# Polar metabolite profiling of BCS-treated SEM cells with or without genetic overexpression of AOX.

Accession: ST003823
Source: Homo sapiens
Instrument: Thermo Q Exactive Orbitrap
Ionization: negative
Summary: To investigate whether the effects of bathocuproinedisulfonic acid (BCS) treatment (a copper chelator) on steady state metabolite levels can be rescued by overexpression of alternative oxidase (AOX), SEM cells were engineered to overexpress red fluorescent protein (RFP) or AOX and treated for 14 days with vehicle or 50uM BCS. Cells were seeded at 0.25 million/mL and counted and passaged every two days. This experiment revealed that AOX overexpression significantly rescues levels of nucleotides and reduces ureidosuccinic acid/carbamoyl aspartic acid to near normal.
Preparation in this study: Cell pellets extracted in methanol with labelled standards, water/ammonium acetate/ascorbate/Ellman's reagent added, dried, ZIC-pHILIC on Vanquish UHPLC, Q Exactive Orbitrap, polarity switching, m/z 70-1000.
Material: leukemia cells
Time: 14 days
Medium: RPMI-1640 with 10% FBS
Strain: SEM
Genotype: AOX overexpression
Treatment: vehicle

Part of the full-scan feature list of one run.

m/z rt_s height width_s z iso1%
163.113 459 6.6e4 15 - -
395.020 460 1.5e5 6 - -
398.962 460 8.0e4 6 - -
426.057 461 7.3e4 35 - -
423.064 462 7.4e4 15 - -
138.986 462 8.2e5 6 - -
145.014 462 8.0e5 14 - -
274.000 462 5.7e5 3 - -
362.993 462 5.3e5 3 1 18
275.013 462 4.6e5 3 1 14
229.986 462 4.6e5 3 - -
408.059 462 4.4e5 41 - -
586.993 462 3.2e5 5 1 29
366.987 462 3.2e5 6 - -
260.993 462 3.0e5 3 - -
76.970 462 2.9e5 50 - -
332.063 462 2.6e5 2 - -
350.976 462 2.3e5 5 - -
275.979 462 2.2e5 3 - -
276.987 462 2.1e5 3 - -
110.991 462 1.9e5 41 - -
625.951 462 1.8e5 5 - -
303.975 462 1.6e5 5 - -
321.001 462 1.5e5 3 - -
228.012 462 1.5e5 3 - -
108.003 462 1.4e5 30 - -
273.976 462 1.3e5 3 - -
127.076 462 1.3e5 44 - -
416.946 462 1.2e5 9 1 31
230.010 462 1.2e5 5 - -
584.977 462 1.2e5 5 - -
321.985 462 1.0e5 6 - -
197.978 462 9.9e4 23 - -
395.174 462 9.2e4 6 - -
153.991 462 8.8e4 9 - -
229.959 462 8.1e4 12 - -
302.052 462 7.8e4 3 - -
127.040 462 7.2e4 29 - -
163.061 462 7.0e4 20 - -
608.975 462 6.8e4 9 - -
367.052 462 6.4e4 3 - -
241.020 462 6.2e4 6 - -
71.014 464 3.2e5 33 - -
106.996 464 2.2e5 42 - -
193.072 464 1.4e5 14 - -
116.983 464 1.2e5 51 - -
197.996 464 1.2e5 41 - -
505.064 464 8.6e4 22 - -
200.174 464 8.0e4 35 - -
187.061 464 7.8e4 26 - -
427.054 465 3.2e5 36 - -
408.047 465 2.9e5 44 - -
95.980 465 1.7e5 50 - -
118.014 465 1.1e5 54 - -
161.046 465 8.4e4 42 - -
371.066 465 8.0e4 48 - -
129.030 465 6.8e4 47 - -
319.987 467 9.7e4 21 - -
401.057 467 5.8e5 47 - -
323.062 467 2.5e5 23 1 14
201.040 467 1.7e5 27 - -
210.034 467 1.5e5 45 - -
423.039 467 1.3e5 48 - -
197.977 467 1.2e5 20 - -
135.971 467 9.1e4 45 - -
172.958 467 9.0e4 36 - -
313.004 467 7.8e4 32 - -
399.041 467 7.8e4 36 - -
325.998 467 7.8e4 14 - -
386.035 467 7.6e4 15 - -
423.070 467 7.1e4 27 - -
191.010 467 6.4e4 6 - -
100.040 467 6.1e4 17 - -
93.034 468 2.0e5 44 - -
563.949 468 1.0e5 17 1 35
189.052 468 7.7e4 29 - -
141.092 468 7.1e4 42 - -
134.046 468 6.7e4 35 - -
151.997 468 5.9e4 11 - -
397.080 470 6.8e4 15 - -
185.112 470 1.3e5 51 - -
80.917 470 9.6e4 6 - -
229.986 470 8.5e4 3 - -
163.061 470 6.0e4 20 - -
199.134 470 6.0e4 21 - -
87.009 471 1.3e6 39 - -
270.946 471 9.0e5 10 1 7
220.179 471 4.2e5 51 - -
382.063 471 2.7e5 23 - -
341.975 471 1.2e5 24 - -
205.160 471 1.1e5 51 - -
404.044 471 9.8e4 27 - -
342.045 471 7.4e4 21 - -
122.033 471 7.0e4 15 - -
366.996 473 2.2e5 29 - -
364.053 473 1.8e5 25 - -
243.051 473 1.3e5 26 - -
78.919 473 1.1e5 9 - -
213.186 473 9.6e4 50 - -
253.093 473 8.4e4 11 - -
